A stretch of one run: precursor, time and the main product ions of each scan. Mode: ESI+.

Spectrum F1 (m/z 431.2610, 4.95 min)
98.9808[8]
99.0475[5]
110.0617[5]
125.0948[5]
147.0824[5]
149.0902[6]
176.1575[5]
181.0651[5]
185.1222[5]
196.9687[5]
197.1212[4]
209.0518[5]
243.1211[5]
249.1104[5]
265.1011[6]
293.2114[6]
330.1548[5]
396.2921[5]
412.2461[5]
413.2576[5]
429.2477[8]
431.2555[100]

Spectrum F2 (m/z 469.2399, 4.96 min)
123.0781[10]
144.0901[16]
171.1358[50]
172.1415[11]
179.1460[10]
187.0793[11]
191.1098[11]
203.1058[12]
221.1442[10]
222.1610[15]
273.1639[11]
300.1853[14]
349.1815[12]
356.1980[12]
401.1703[10]
451.2715[12]
453.3026[18]
454.3159[13]
467.2166[19]
467.2591[23]
467.3049[14]
469.2432[100]

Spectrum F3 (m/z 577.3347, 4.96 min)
119.0888[10]
157.0865[10]
169.0878[9]
227.1519[9]
243.1645[14]
251.1694[18]
259.0136[10]
293.1673[9]
293.2090[11]
295.1941[9]
333.1679[13]
339.1975[9]
363.2070[11]
377.2338[13]
401.2161[9]
419.2580[9]
424.2563[10]
449.2915[12]
461.2471[13]
481.2742[11]
575.3211[33]
577.3320[100]

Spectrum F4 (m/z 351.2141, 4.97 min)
83.0459[14]
93.0713[11]
160.0433[11]
177.0927[14]
182.0810[8]
186.1254[10]
193.1188[12]
195.0975[9]
201.1488[9]
207.1323[8]
211.0051[9]
211.1229[12]
213.0806[9]
221.1096[8]
227.1650[10]
266.1446[10]
307.2251[11]
333.2143[12]
334.1729[11]
349.2015[20]
349.2365[22]
351.2126[100]

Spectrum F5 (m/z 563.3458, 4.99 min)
171.1299[1]
227.1246[2]
277.1422[1]
279.1548[1]
319.1908[2]
345.2038[2]
374.2245[1]
387.2337[1]
389.2401[1]
401.2218[2]
419.2355[1]
519.3288[2]
526.3177[2]
527.3428[2]
543.3141[1]
543.8337[1]
546.3420[1]
560.3278[1]
560.3659[2]
561.2654[2]
561.3307[13]
563.3379[100]

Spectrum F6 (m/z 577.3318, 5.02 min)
105.0668[31]
193.1147[32]
211.0936[32]
237.1103[32]
246.1394[34]
265.1432[33]
267.1717[46]
291.1894[37]
295.1476[41]
310.1670[30]
347.1801[35]
349.1587[32]
351.2010[50]
361.1548[31]
362.2032[38]
362.2417[32]
379.2175[30]
405.3055[31]
433.2948[35]
505.2853[30]
517.2939[31]
575.3085[100]

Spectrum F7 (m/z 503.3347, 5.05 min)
83.0836[21]
95.0454[13]
107.0848[11]
123.0786[10]
137.0959[11]
165.1273[11]
173.1167[12]
181.0945[14]
207.1435[11]
259.0717[11]
259.1225[11]
262.2208[11]
285.2120[11]
289.1727[18]
331.1886[11]
363.2065[10]
372.2122[12]
388.2231[11]
501.2737[19]
501.3045[24]
501.3359[25]
503.3286[100]

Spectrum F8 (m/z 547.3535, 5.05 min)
101.0578[17]
109.0673[17]
165.0880[16]
189.1081[30]
195.1420[14]
226.0937[16]
231.0986[14]
233.1112[15]
266.1786[14]
285.2119[14]
311.0839[19]
317.1667[17]
337.1036[18]
359.2378[26]
364.2108[14]
387.2385[39]
388.2319[27]
491.3287[14]
529.3506[30]
545.2712[16]
545.3400[60]
547.3610[100]

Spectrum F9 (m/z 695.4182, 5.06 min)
101.0582[4]
144.0896[3]
169.1431[3]
171.1382[5]
184.0753[4]
199.1431[4]
249.1106[3]
263.0886[4]
293.2089[3]
304.2836[4]
311.2335[3]
320.2252[3]
334.2842[5]
343.2092[3]
381.2095[4]
430.2595[3]
551.3172[3]
586.1731[4]
608.3589[4]
693.3146[4]
693.3695[4]
695.4166[100]

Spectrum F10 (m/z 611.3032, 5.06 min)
119.0870[12]
135.0769[12]
165.1330[10]
175.1157[11]
184.0712[13]
195.1340[12]
217.1589[12]
263.1206[17]
295.2054[10]
299.1094[10]
304.2852[10]
317.1745[12]
329.1078[15]
347.2235[12]
369.2416[11]
423.1951[30]
424.1990[15]
437.2202[10]
548.3400[10]
609.3278[26]
609.4260[12]
611.3047[100]

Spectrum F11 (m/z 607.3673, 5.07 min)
94.0738[10]
95.0489[14]
110.1051[13]
137.1281[10]
161.0928[10]
228.1319[13]
244.1591[12]
253.1501[11]
263.1918[18]
293.2087[16]
305.1425[12]
312.1708[14]
352.2065[11]
367.2173[13]
376.2107[11]
423.1946[16]
488.2575[12]
590.3194[11]
604.2687[12]
605.3106[19]
605.4082[43]
607.3583[100]

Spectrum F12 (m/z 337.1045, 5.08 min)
107.0863[7]
123.0401[6]
137.0911[6]
155.1064[6]
161.1355[7]
171.1346[9]
189.0562[7]
195.1385[6]
218.1256[6]
232.1255[7]
259.0950[6]
274.2039[6]
275.1922[5]
287.1630[6]
290.2054[6]
299.2753[5]
306.0754[5]
319.1859[6]
321.2009[13]
335.1778[6]
335.2195[27]
337.1025[100]

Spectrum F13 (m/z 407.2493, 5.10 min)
82.0693[5]
99.0407[5]
121.0394[6]
129.0896[5]
155.1365[7]
187.1428[6]
190.1632[4]
205.0798[5]
209.1418[5]
251.1962[7]
257.0400[5]
263.1397[4]
290.1840[5]
291.1960[6]
327.2229[5]
373.1062[4]
383.1118[4]
389.2433[26]
390.2439[6]
391.2542[4]
405.2672[6]
407.2491[100]

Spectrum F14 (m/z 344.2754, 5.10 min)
99.1205[24]
111.0946[19]
149.1358[23]
163.0758[21]
167.1049[22]
183.0681[23]
191.1782[13]
209.1884[15]
227.1988[23]
228.2102[27]
270.2030[13]
279.1703[19]
279.2404[21]
285.2014[30]
296.2245[34]
309.2063[17]
313.1996[15]
324.2723[14]
327.2529[13]
341.1795[16]
342.2478[18]
344.2784[100]

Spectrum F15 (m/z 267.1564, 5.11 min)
83.0838[51]
95.0456[73]
115.0744[68]
157.0965[52]
167.1727[14]
185.1188[100]
203.1694[39]
207.1400[27]
209.1946[60]
227.0834[56]
231.1324[49]
231.1704[39]
240.1661[60]
249.1532[28]
249.1909[31]
251.1669[31]

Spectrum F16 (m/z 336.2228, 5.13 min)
95.0869[10]
107.0472[18]
109.0978[13]
111.0828[14]
113.0350[12]
134.0550[11]
159.1139[10]
179.1438[12]
183.0643[10]
193.1187[13]
207.0981[14]
225.1047[15]
229.1791[10]
242.1013[11]
274.2292[14]
276.2308[10]
317.0508[13]
334.1338[11]
334.2093[12]
334.2506[12]
334.2890[17]
336.2189[100]

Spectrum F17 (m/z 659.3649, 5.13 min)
99.0785[35]
242.1368[36]
315.2534[49]
335.2305[48]
337.1034[34]
344.1213[33]
349.1913[45]
353.2296[33]
365.1373[41]
375.2194[36]
385.2507[39]
452.2271[37]
454.2422[36]
499.2235[41]
607.4080[34]
623.3405[54]
623.3698[41]
642.3699[47]
656.3694[38]
657.3507[75]
657.3961[77]
659.3727[100]

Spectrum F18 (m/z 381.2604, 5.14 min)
81.0667[1]
92.0630[1]
95.0890[1]
107.0869[2]
123.0797[1]
169.1219[1]
177.1620[1]
190.1376[1]
193.1286[1]
194.0645[1]
202.1352[1]
209.1843[1]
275.2056[1]
343.2214[1]
344.2439[1]
361.2768[1]
362.2637[1]
364.2498[1]
369.1845[1]
379.2086[4]
379.2479[6]
381.2587[100]

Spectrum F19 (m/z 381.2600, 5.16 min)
86.0958[1]
95.0913[1]
99.9844[1]
147.1135[1]
155.1112[1]
163.1462[1]
165.0890[1]
179.0400[1]
183.0963[1]
193.1258[1]
219.1776[1]
267.1530[1]
275.1912[1]
317.2148[1]
337.2263[2]
343.2618[1]
344.2588[2]
361.2346[1]
361.2787[1]
363.2555[1]
379.2427[4]
381.2594[100]

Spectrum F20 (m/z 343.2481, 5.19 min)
93.0638[23]
96.0863[23]
117.0508[24]
133.1062[25]
143.1000[23]
149.1008[33]
154.0891[27]
161.0988[25]
163.0745[42]
168.1462[28]
174.1211[23]
201.1406[34]
211.1304[44]
227.1961[32]
228.1998[23]
240.2290[47]
241.2315[26]
277.2532[24]
323.2495[34]
324.2577[25]
325.2152[25]
343.2511[100]

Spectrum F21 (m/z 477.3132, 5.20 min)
119.0834[100]
121.0688[25]
145.0989[19]
165.0944[23]
173.0931[23]
177.1257[20]
177.1610[21]
182.0851[26]
205.1963[19]
215.0886[25]
219.1326[20]
227.1265[39]
238.0696[19]
249.1441[48]
273.1814[19]
285.1857[20]
319.1868[19]
323.2587[26]
399.1950[23]
415.2157[45]
416.2143[37]
475.2768[52]

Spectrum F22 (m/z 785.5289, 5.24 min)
268.2623[100]
269.2668[16]
371.3270[74]
372.3298[21]

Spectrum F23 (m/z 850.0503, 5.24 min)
109.0619[6]
201.0959[5]
258.9775[4]
268.2568[7]
277.1110[3]
299.9197[4]
359.9499[6]
371.3193[4]
415.2184[8]
431.9428[4]
437.1926[23]
437.2587[4]
452.9327[4]
543.9697[5]
563.9609[8]
606.0096[4]
655.9652[7]
675.9842[20]
694.0101[4]
808.0000[100]
809.0153[28]
850.0480[45]

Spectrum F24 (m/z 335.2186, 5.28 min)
97.0665[3]
126.1318[3]
135.0739[3]
163.1120[3]
165.0539[5]
173.1264[4]
183.0995[4]
203.1823[9]
205.1576[4]
223.1238[3]
223.1599[5]
230.1487[3]
232.1346[3]
239.1445[3]
261.2076[3]
272.1783[4]
294.2438[3]
299.1935[5]
317.2120[3]
333.2051[6]
333.2406[5]
335.2166[100]

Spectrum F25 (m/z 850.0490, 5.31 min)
154.9712[3]
221.1195[4]
221.1934[3]
236.9562[4]
247.9351[4]
248.9133[3]
291.1347[3]
315.2124[4]
317.9343[7]
319.9307[5]
451.9559[5]
501.0037[3]
543.9580[5]
563.9643[3]
583.9713[3]
675.9883[10]
676.9832[3]
695.9870[4]
807.9995[100]
809.0084[15]
847.4268[3]
850.0463[25]

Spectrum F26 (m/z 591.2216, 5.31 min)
137.0604[100]
151.0695[27]
173.0969[24]
175.0758[32]
175.1128[19]
177.0902[22]
189.0939[22]
193.0448[23]
203.1047[81]
205.0531[24]
206.0522[24]
221.1088[21]
227.1234[20]
233.1130[36]
247.0580[24]
248.0705[21]
327.1535[67]
361.1584[19]
405.1819[32]
533.3188[36]
573.3454[23]
589.3069[21]

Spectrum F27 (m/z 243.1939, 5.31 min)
103.0738[69]
163.1487[60]
164.9857[31]
179.1400[51]
207.1556[43]
225.1528[49]
227.2062[100]

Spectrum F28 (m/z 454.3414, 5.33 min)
95.0854[10]
123.0935[8]
125.0963[13]
152.1160[7]
163.1267[10]
166.0596[7]
175.1493[8]
204.1181[7]
209.1289[10]
243.1504[7]
269.2249[7]
308.1933[11]
318.2148[9]
321.1672[7]
336.2926[7]
377.2400[7]
417.2589[7]
418.2850[7]
437.3454[8]
451.2640[7]
452.3388[9]
454.3419[100]

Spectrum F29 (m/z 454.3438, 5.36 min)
93.0653[17]
99.0447[29]
121.0658[15]
127.0770[30]
156.0788[14]
170.1305[14]
177.1125[13]
215.1763[13]
251.1995[13]
265.1814[30]
280.2309[19]
293.2113[21]
329.1780[14]
337.2146[23]
348.2211[14]
361.3187[15]
365.1608[16]
438.3447[20]
451.2289[17]
452.2864[17]
452.3368[23]
454.3375[100]

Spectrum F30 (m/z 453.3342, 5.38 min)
126.0973[31]
156.0760[40]
165.1320[30]
166.0658[33]
170.1180[34]
175.0985[27]
183.1000[36]
191.1386[28]
193.1215[26]
194.1251[37]
211.0992[33]
221.1633[30]
241.1436[34]
263.2007[39]
266.2303[31]
289.0124[28]
301.2200[39]
360.2592[32]
387.2867[32]
434.2666[27]
451.2597[100]
451.2975[47]

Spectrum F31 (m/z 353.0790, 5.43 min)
99.0435[22]
109.0677[20]
153.0852[9]
168.1082[20]
183.1132[13]
193.1147[8]
195.1077[11]
214.1304[15]
223.1269[9]
249.1803[6]
254.1637[10]
259.1348[6]
277.2113[17]
289.1881[11]
291.1987[17]
302.0244[9]
307.1872[9]
316.0081[14]
317.2457[12]
335.2249[20]
351.2156[11]
353.0786[100]

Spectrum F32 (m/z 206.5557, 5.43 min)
105.0330[100]
106.0374[14]
147.0958[20]
149.0859[25]
160.9917[18]
179.0008[15]
187.1099[17]
197.0098[35]

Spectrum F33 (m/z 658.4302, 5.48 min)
242.2522[5]
278.2852[12]
288.2683[4]
293.2083[3]
296.2911[4]
308.2944[44]
309.3000[7]
310.3048[3]
326.3058[13]
327.3101[6]
337.1011[5]
338.1049[5]
339.1135[3]
344.3154[100]
345.3185[28]
347.2151[4]
655.4440[4]

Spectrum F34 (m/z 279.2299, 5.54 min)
95.0850[20]
109.0634[25]
109.0964[48]
113.0593[21]
114.9521[23]
134.1062[21]
135.1081[20]
139.1102[18]
159.0827[21]
173.1328[19]
187.1464[51]
191.1716[19]
201.1231[25]
201.1601[18]
203.1795[55]
217.1619[18]
217.1902[18]
243.2072[100]
245.1879[20]
261.1918[18]
261.2237[45]
277.2209[35]

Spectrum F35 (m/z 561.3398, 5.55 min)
144.0863[23]
171.1234[23]
192.1418[20]
210.1177[25]
293.1881[27]
345.2048[66]
363.2082[21]
371.1863[20]
377.2262[20]
387.2196[22]
401.2316[27]
403.2440[52]
419.2383[43]
448.3252[19]
505.3151[24]
525.3210[25]
526.3600[23]
543.3205[20]
545.3395[36]
558.3730[19]
559.3439[53]
561.3375[100]

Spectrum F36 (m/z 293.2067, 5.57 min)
183.1009[12]
191.1192[9]
205.0480[15]
205.1949[5]
217.1590[17]
231.1302[9]
233.1887[16]
236.0491[8]
244.9183[4]
245.0953[4]
257.1804[11]
264.2311[11]
269.0960[10]
273.2239[7]
274.1836[11]
275.1993[27]
276.1975[13]
277.2121[25]
291.1966[16]
293.2079[100]

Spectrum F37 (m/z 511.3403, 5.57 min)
87.0428[6]
95.0478[6]
145.1059[8]
147.1196[11]
155.1084[8]
175.1098[10]
177.1258[6]
179.0051[7]
183.0636[7]
217.1355[7]
225.1069[8]
227.1665[11]
267.1672[10]
295.1862[9]
301.2947[7]
310.1967[7]
320.1562[6]
330.2151[7]
392.3005[6]
495.3422[7]
509.3148[10]
511.3358[100]

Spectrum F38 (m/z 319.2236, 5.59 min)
95.0787[18]
125.0932[8]
148.1157[9]
157.1204[15]
163.1117[8]
172.1248[11]
175.1560[11]
177.0563[13]
189.1244[10]
209.1588[14]
216.1947[10]
220.1329[9]
245.2264[31]
253.2442[9]
265.2159[8]
265.2327[10]
273.1795[21]
299.2592[34]
300.2633[10]
301.1876[12]
317.2014[8]
319.2212[100]

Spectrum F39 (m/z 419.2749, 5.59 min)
109.0628[8]
110.0688[6]
135.1191[6]
156.9331[6]
189.0860[7]
192.0848[6]
201.1174[6]
201.1592[6]
243.2083[5]
268.0624[6]
284.2973[6]
299.1498[5]
302.1751[4]
305.1367[6]
311.1338[5]
337.0991[6]
345.1743[6]
352.1643[6]
402.2716[15]
417.2575[9]
417.3375[22]
419.2733[100]

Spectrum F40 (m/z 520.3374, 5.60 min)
95.0875[10]
107.0842[8]
109.0997[8]
123.0421[10]
133.0993[11]
139.0740[13]
149.0556[29]
184.0726[100]
186.0824[12]
195.0780[9]
203.1074[10]
227.1287[8]
293.1030[13]
301.1776[16]
309.1617[8]
331.1892[8]
337.2678[9]
487.3853[7]
501.3271[8]
517.3146[28]
518.3067[8]
520.3328[58]

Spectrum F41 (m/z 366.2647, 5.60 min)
95.0843[17]
107.0826[21]
109.0979[14]
156.0684[16]
157.1026[22]
158.0807[23]
172.0795[19]
191.1040[14]
216.1247[14]
221.1574[17]
226.1189[14]
230.9926[14]
237.1390[15]
255.1790[18]
306.2878[14]
318.1311[15]
322.2347[15]
347.1844[14]
347.2191[16]
349.2494[21]
364.2950[19]
366.2694[100]

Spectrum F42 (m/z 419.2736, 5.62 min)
133.0847[7]
141.0869[12]
161.0972[8]
163.0667[7]
163.9664[7]
164.0433[7]
164.9874[8]
165.0917[9]
195.1081[14]
208.1436[9]
225.1800[12]
309.1424[12]
327.2311[12]
329.2451[8]
343.1154[7]
359.1983[9]
401.2622[8]
404.3195[8]
416.3352[11]
417.2668[14]
417.3416[7]
419.2773[100]

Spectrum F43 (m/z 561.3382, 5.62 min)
159.1208[17]
175.1519[15]
187.1159[14]
245.1521[16]
249.1450[16]
260.1236[20]
267.1631[17]
282.1586[15]
286.1730[16]
293.1977[17]
303.1226[14]
309.2209[14]
345.2047[28]
363.2099[16]
365.2276[19]
403.2473[20]
523.3452[24]
527.3728[16]
545.3488[17]
559.3195[44]
559.3680[16]
561.3397[100]

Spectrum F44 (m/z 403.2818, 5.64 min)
109.0631[8]
115.0736[7]
121.1028[8]
163.0785[41]
163.1128[10]
181.0864[8]
188.1391[6]
231.1011[9]
235.1358[10]
235.1673[10]
263.1201[7]
304.1489[10]
309.1725[9]
342.2019[7]
343.2335[10]
356.0960[7]
383.2660[7]
385.2681[19]
387.2624[11]
401.2347[22]
401.2701[15]
403.2807[100]

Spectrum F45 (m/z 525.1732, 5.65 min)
83.0833[7]
99.0442[8]
125.0953[11]
163.1493[9]
175.0473[7]
177.1100[10]
199.1682[100]
200.1684[30]
211.1280[7]
221.1452[16]
243.1986[7]
267.1607[8]
298.1933[8]
319.1490[7]
409.2531[7]
421.2595[9]
486.3857[7]
487.2998[11]
505.3398[7]
523.2858[9]
523.3162[7]
525.1705[19]

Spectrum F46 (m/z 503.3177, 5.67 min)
97.0654[4]
99.0830[5]
117.0914[4]
167.1040[4]
171.0974[5]
173.1010[4]
181.0884[4]
213.1124[4]
223.0913[4]
225.1674[5]
229.1198[4]
243.1617[6]
318.1832[4]
345.2063[8]
447.3494[5]
460.3066[4]
485.3208[7]
487.3200[5]
501.2791[13]
501.3138[5]
501.3979[4]
503.3181[100]

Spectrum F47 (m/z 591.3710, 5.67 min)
124.0762[2]
177.1227[3]
213.1160[3]
236.1665[3]
245.1417[2]
261.1100[3]
267.1587[3]
275.1235[7]
281.2036[3]
282.2125[2]
296.2011[3]
313.1835[3]
323.2117[3]
335.2126[3]
388.2034[3]
419.2299[5]
443.2453[3]
461.2792[3]
588.4127[5]
589.3359[6]
589.3689[7]
591.3708[100]

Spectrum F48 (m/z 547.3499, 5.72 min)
95.0492[21]
167.0881[20]
167.1074[18]
184.0693[26]
209.1227[22]
214.0871[21]
227.1259[43]
229.1745[22]
233.0718[22]
247.1765[23]
258.1553[19]
267.1577[28]
291.1908[31]
313.1848[22]
324.1519[21]
337.1032[20]
413.2679[21]
430.2650[20]
487.3225[25]
513.3104[26]
527.2991[21]
545.3423[100]

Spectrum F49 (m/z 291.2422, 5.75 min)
95.0824[8]
98.0927[16]
99.0792[7]
141.1055[11]
147.1174[7]
151.0692[17]
157.0990[8]
175.1335[10]
183.1871[17]
185.1442[7]
195.1483[12]
201.1623[8]
203.1012[7]
205.1861[7]
248.2332[9]
255.2336[9]
257.1817[11]
274.1404[10]
274.2132[12]
275.2112[8]
289.1747[7]
291.2385[100]

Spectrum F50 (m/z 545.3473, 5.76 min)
111.0790[15]
129.0933[15]
133.0874[13]
152.0570[14]
208.0975[12]
261.1038[12]
261.2024[19]
263.1700[13]
272.2233[42]
273.2278[12]
291.1863[22]
303.1581[16]
307.2213[13]
385.2292[17]
407.1956[13]
429.2564[12]
457.2299[12]
473.2138[13]
526.3327[12]
543.2849[15]
543.3322[72]
545.3452[100]

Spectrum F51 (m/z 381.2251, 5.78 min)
129.1247[7]
133.1024[13]
173.1276[11]
176.9351[7]
193.1610[8]
195.1379[7]
207.1400[8]
208.1452[12]
235.1644[9]
255.2314[10]
259.2084[7]
305.2541[10]
306.2410[9]
315.1568[7]
323.1572[6]
323.2631[7]
328.2727[6]
335.2553[10]
340.1746[10]
357.2101[8]
366.2623[8]
381.2222[100]

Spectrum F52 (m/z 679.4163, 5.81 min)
98.0673[8]
109.0971[7]
159.0995[7]
175.1477[10]
178.0809[6]
181.1260[6]
203.1445[7]
235.1403[6]
253.1661[8]
287.1714[6]
317.2029[9]
321.1162[6]
343.2473[7]
351.1155[7]
397.2242[6]
491.3116[25]
515.3156[8]
601.3895[6]
676.4064[8]
677.3735[31]
677.4153[25]
679.4101[100]

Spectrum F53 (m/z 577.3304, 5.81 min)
87.0463[14]
125.0954[16]
132.0733[14]
133.0845[14]
175.1487[20]
193.0871[18]
203.1008[15]
263.1582[22]
265.1410[15]
267.1564[14]
275.1186[37]
276.1161[18]
289.2099[16]
299.1456[16]
331.1855[17]
361.2672[14]
403.2512[16]
502.3247[14]
574.3939[17]
575.3503[32]
575.3828[18]
577.3297[100]

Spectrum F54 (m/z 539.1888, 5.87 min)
96.0523[6]
142.0813[9]
149.1347[6]
155.1008[7]
175.1465[7]
183.1381[6]
187.9412[7]
199.1513[8]
209.1061[7]
209.1556[8]
219.1348[10]
220.1148[6]
235.1328[7]
239.1634[6]
243.1674[11]
269.2100[6]
359.2660[6]
455.1062[6]
505.3410[7]
536.3599[11]
537.3381[9]
539.1879[100]

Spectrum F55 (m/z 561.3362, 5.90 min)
102.0636[15]
123.0457[17]
137.0987[14]
151.1073[13]
159.1148[13]
168.0683[15]
181.0499[12]
194.1184[13]
209.0794[15]
209.1670[15]
245.1480[16]
267.1717[14]
291.1906[17]
293.1998[14]
333.1892[16]
345.1951[16]
371.2291[18]
446.2604[14]
503.3212[18]
559.2902[17]
559.3495[29]
561.3380[100]

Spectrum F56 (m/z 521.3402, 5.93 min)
95.0462[32]
123.0795[39]
135.1139[34]
143.1020[33]
175.1508[33]
177.0932[38]
184.0732[100]
209.1512[33]
217.1452[25]
225.1015[25]
225.1472[25]
232.0998[25]
244.1887[24]
247.2017[24]
249.1361[26]
265.2489[40]
320.2261[42]
361.2394[25]
369.2410[28]
441.3299[27]
505.3425[38]
519.3328[68]

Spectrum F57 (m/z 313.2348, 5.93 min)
109.1018[18]
117.0569[9]
125.1291[9]
149.0573[26]
151.1409[11]
155.1474[11]
167.1037[9]
196.1111[11]
210.1829[8]
213.0824[9]
216.1445[10]
257.1958[14]
265.2293[9]
268.2681[16]
270.2478[9]
275.2101[10]
278.2161[9]
279.2307[8]
296.3114[10]
297.2445[9]
304.1718[12]
313.2329[100]

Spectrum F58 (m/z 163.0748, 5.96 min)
105.0329[30]
163.0753[100]

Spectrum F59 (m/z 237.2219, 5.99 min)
83.0822[20]
123.1191[52]
137.1319[21]
139.1083[25]
159.0782[16]
163.1419[12]
167.1387[17]
219.2129[27]
237.2185[100]

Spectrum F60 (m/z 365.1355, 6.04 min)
107.0783[15]
117.0748[8]
127.0731[11]
133.0891[14]
141.0955[12]
149.0961[8]
179.1375[12]
187.1451[18]
189.1579[20]
205.1175[9]
231.1430[10]
245.1068[11]
247.0840[8]
297.2532[7]
327.2304[20]
347.2208[8]
348.2522[10]
349.2277[13]
353.1975[7]
363.2125[21]
363.3096[17]
365.1313[100]

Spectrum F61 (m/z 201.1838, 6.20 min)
81.0657[10]
83.0493[12]
95.0839[9]
149.1354[8]
157.1213[9]
165.1656[7]
183.1368[7]
201.1812[100]

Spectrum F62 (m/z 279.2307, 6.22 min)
93.0683[24]
95.0868[13]
97.0981[11]
105.0657[9]
107.0854[13]
109.0986[14]
125.1279[11]
133.1028[15]
135.0793[10]
149.0990[10]
153.0896[7]
154.0931[8]
161.1290[9]
179.1403[12]
219.2063[10]
243.2052[7]
245.2326[11]
261.2233[14]
262.2183[8]
263.2356[31]
277.2159[11]
279.2276[100]

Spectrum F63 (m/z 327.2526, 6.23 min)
95.0818[35]
117.0540[100]
132.9918[15]
155.1064[23]
169.1589[21]
173.1166[22]
175.1138[22]
187.1258[23]
193.1888[13]
194.1031[17]
211.2070[27]
212.2061[17]
257.1969[17]
263.2276[18]
264.2747[14]
277.2057[12]
285.2815[17]
289.2074[23]
291.0057[13]
293.2029[16]
308.2661[26]
310.3154[25]

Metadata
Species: Homo sapiens
Instrument: maXis
Preparation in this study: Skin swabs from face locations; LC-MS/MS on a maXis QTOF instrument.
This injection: material: facial skin swab; treatment: Colgate facial cleanser; time: day 1, 4 hours after first use
Title: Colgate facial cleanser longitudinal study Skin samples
